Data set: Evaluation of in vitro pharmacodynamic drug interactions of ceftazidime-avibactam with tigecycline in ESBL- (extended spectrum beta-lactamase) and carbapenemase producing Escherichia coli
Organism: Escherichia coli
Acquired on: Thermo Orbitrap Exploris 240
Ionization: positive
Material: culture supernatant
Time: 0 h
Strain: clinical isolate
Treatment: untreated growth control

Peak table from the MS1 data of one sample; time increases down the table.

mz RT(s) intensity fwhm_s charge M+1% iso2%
312.1914 93 1.8e6 4 - - -
359.1596 93 1.7e6 3 - - -
321.1805 93 1.7e6 4 - - -
370.2334 93 1.5e6 5 - - -
372.2489 93 1.4e6 4 - - -
181.1333 93 1.2e6 5 - - -
402.2384 93 1.2e6 4 - - -
349.2117 93 1.1e6 5 - - -
335.1961 93 1.1e6 5 - - -
384.2490 93 1.1e6 4 - - -
397.2118 93 1.1e6 4 - - -
343.1860 93 9.8e5 3 - - -
362.2068 93 9.3e5 6 - - -
339.1700 93 9.2e5 3 - - -
428.2751 93 9.0e5 3 - - -
167.0813 93 8.4e5 6 - - -
277.1543 93 7.8e5 4 - - -
326.1531 93 7.0e5 4 - - -
393.2017 93 6.9e5 4 - - -
317.1854 93 6.6e5 5 - - -
391.1856 93 6.2e5 4 - - -
462.2592 93 5.9e5 4 - - -
195.1225 93 5.9e5 7 - - -
313.1754 93 5.7e5 5 - - -
275.1423 94 6.0e6 4 - - -
178.0683 94 2.3e6 3 - - -
239.1388 94 1.3e6 11 - - -
614.4111 94 8.2e5 4 - - -
319.1684 94 6.2e5 5 - - -
151.1228 95 5.8e6 4 1 10 -
230.2476 95 2.6e6 4 - - -
243.1490 96 2.0e6 6 1 19 -
171.1126 96 1.1e6 6 - - -
373.1965 96 8.7e5 8 - - -
86.0599 96 8.1e5 5 - - -
120.0653 98 3.2e6 160 - - -
603.3590 98 2.5e6 4 1 28 -
280.1653 98 1.6e6 6 1 15 -
106.0497 98 1.3e6 159 - - -
381.1630 98 1.2e6 5 - - -
170.1174 98 1.0e6 5 - - -
397.1367 98 8.7e5 5 - - -
341.1702 98 6.6e5 5 - - -
589.3437 98 5.9e5 4 - - -
359.1809 99 7.5e6 5 1 17 -
271.1649 99 4.3e6 6 - - -
243.1701 99 2.7e6 4 - - -
515.3433 99 2.1e6 3 - - -
359.2172 99 1.3e6 4 - - -
140.0704 99 6.6e5 4 - - -
257.1493 100 5.5e6 6 1 11 -
340.2227 100 5.5e6 4 - - -
358.2332 100 3.0e6 5 - - -
329.2067 100 2.5e6 5 - - -
169.0969 100 9.0e5 8 - - -
297.1805 100 7.0e5 4 - - -
434.2645 100 6.7e5 4 - - -
344.2176 101 7.5e6 4 1 18 -
552.3384 101 5.7e6 5 - - -
414.2594 101 4.3e6 4 - - -
343.1861 101 4.0e6 3 - - -
315.1911 101 3.8e6 4 - - -
305.1488 101 2.9e6 4 - - -
345.2016 101 2.7e6 4 - - -
402.2231 101 2.6e6 5 - - -
377.1703 101 2.5e6 3 - - -
416.2387 101 2.2e6 6 - - -
349.1754 101 2.1e6 4 - - -
202.2163 101 2.1e6 3 - - -
293.1490 101 1.9e6 8 - - -
400.2438 101 1.9e6 4 - - -
411.2598 101 1.8e6 4 - - -
420.2490 101 1.8e6 4 - - -
596.3639 101 1.8e6 3 - - -
404.2175 101 1.7e6 4 - - -
363.1910 101 1.7e6 4 - - -
371.2286 101 1.5e6 5 - - -
402.2383 101 1.4e6 3 - - -
313.1754 101 1.3e6 4 - - -
172.0966 101 1.3e6 5 - - -
285.1805 101 1.1e6 3 - - -
442.2545 101 1.1e6 3 - - -
385.2440 101 1.1e6 5 - - -
478.2541 101 1.1e6 5 - - -
425.2752 101 9.7e5 6 - - -
228.1227 101 9.6e5 5 - - -
412.2438 101 9.4e5 8 - - -
398.2283 101 9.3e5 3 - - -
254.1497 101 8.3e5 15 - - -
456.2700 101 8.0e5 4 - - -
182.0809 101 7.7e5 15 - - -
501.2911 101 7.6e5 6 - - -
358.1757 101 7.4e5 3 - - -
388.2228 101 6.7e5 3 - - -
273.1267 101 6.3e5 6 - - -
216.1422 101 6.1e5 52 - - -
197.1282 101 6.9e6 4 1 7 -
360.1913 101 6.5e6 4 1 25 -
324.1915 101 6.0e6 4 - - -
247.1108 101 5.9e6 4 - - -
484.2649 101 5.8e6 3 - - -
225.1231 101 5.4e6 4 - - -
291.1335 101 5.4e6 4 - - -
295.1106 101 5.4e6 3 - - -
211.1075 101 4.7e6 4 - - -
390.2020 101 4.6e6 4 - - -
328.1863 101 4.4e6 6 - - -
261.0901 101 4.0e6 4 - - -
618.3126 101 3.8e6 3 - - -
123.0551 101 3.6e6 4 - - -
485.2597 101 3.5e6 4 - - -
424.2437 101 3.4e6 4 - - -
183.1126 101 3.4e6 4 - - -
150.0581 101 3.4e6 42 - - -
201.1231 101 3.2e6 5 - - -
290.1132 101 3.0e6 4 - - -
298.1182 101 3.0e6 5 - - -
572.3645 101 2.9e6 6 - - -
338.2070 101 2.8e6 4 - - -
468.2336 101 2.7e6 3 - - -
242.1497 101 2.4e6 6 - - -
330.2019 101 2.4e6 4 - - -
600.3954 101 2.3e6 5 1 33 -
370.1969 101 2.3e6 4 - - -
301.1754 101 2.2e6 4 - - -
326.1706 101 2.1e6 4 - - -
452.2174 101 2.1e6 4 - - -
372.2125 101 1.9e6 5 - - -
364.1838 101 1.8e6 4 - - -
570.3487 101 1.7e6 5 1 34 -
699.4634 101 1.7e6 5 - - -
381.2128 101 1.7e6 3 - - -
408.2126 101 1.7e6 5 - - -
570.3124 101 1.7e6 3 - - -
346.1760 101 1.7e6 4 - - -
312.1915 101 1.6e6 7 - - -
378.1479 101 1.6e6 4 - - -
782.5006 101 1.5e6 4 - - -
208.0966 101 1.5e6 3 - - -
365.1703 101 1.5e6 4 - - -
329.1703 101 1.4e6 18 - - -
167.0813 101 1.4e6 6 - - -
323.1597 101 1.4e6 5 - - -
228.1341 101 1.4e6 6 - - -
157.0969 101 1.4e6 4 - - -
337.1754 101 1.3e6 4 - - -
325.1754 101 1.3e6 4 - - -
233.0952 101 1.2e6 6 - - -
367.1857 101 1.2e6 4 - - -
287.1599 101 1.2e6 5 - - -
496.2757 101 1.1e6 3 - - -
568.2970 101 1.1e6 4 - - -
337.2230 101 1.0e6 10 - - -
324.2279 101 1.0e6 3 - - -
464.2384 101 1.0e6 4 - - -
657.4169 101 1.0e6 4 - - -
380.1575 101 1.0e6 5 - - -
747.3909 101 9.9e5 4 - - -
592.3442 101 9.7e5 4 - - -
556.3336 101 9.5e5 5 - - -
308.1602 101 9.4e5 4 - - -
299.1597 101 7.9e5 3 - - -
279.1323 101 7.9e5 6 - - -
311.1385 101 7.9e5 4 - - -
314.1707 101 7.7e5 8 - - -
84.0430 101 7.6e5 4 - - -
397.2444 101 7.4e5 4 - - -
115.0864 101 6.9e5 15 - - -
372.1910 101 6.9e5 4 - - -
365.2068 101 6.7e5 6 - - -
284.1601 101 6.5e5 6 - - -
249.1230 101 5.9e5 6 - - -
471.2806 101 5.7e5 6 - - -
412.2228 102 7.5e6 5 1 26 -
620.3643 102 4.8e6 4 1 38 -
229.1181 102 2.7e6 12 - - -
443.3224 102 2.3e6 4 - - -
683.4325 102 2.2e6 5 1 32 -
455.3222 102 2.0e6 4 - - -
685.4489 102 1.9e6 4 - - -
130.0497 102 1.9e6 108 - - -
669.4169 102 1.8e6 6 1 32 -
126.0547 102 1.8e6 6 - - -
60.0443 102 1.8e6 13 - - -
259.1073 102 1.5e6 5 - - -
187.1075 102 1.1e6 6 - - -
618.3509 102 1.0e6 6 - - -
228.4168 102 9.6e5 6 - - -
249.1595 102 8.9e5 3 - - -
634.3798 102 7.0e5 6 - - -
223.1439 102 6.5e5 9 - - -
185.0919 103 6.4e6 5 1 10 -
475.2573 103 1.2e6 6 - - -
189.1021 103 8.2e5 3 - - -
227.1024 104 5.3e6 6 1 13 -
406.1969 104 5.0e6 6 1 21 -
209.0919 104 3.7e6 6 1 12 -
768.5214 104 1.7e6 15 1 46 -
120.0806 104 1.6e6 7 - - -
686.4878 104 1.1e6 5 - - -
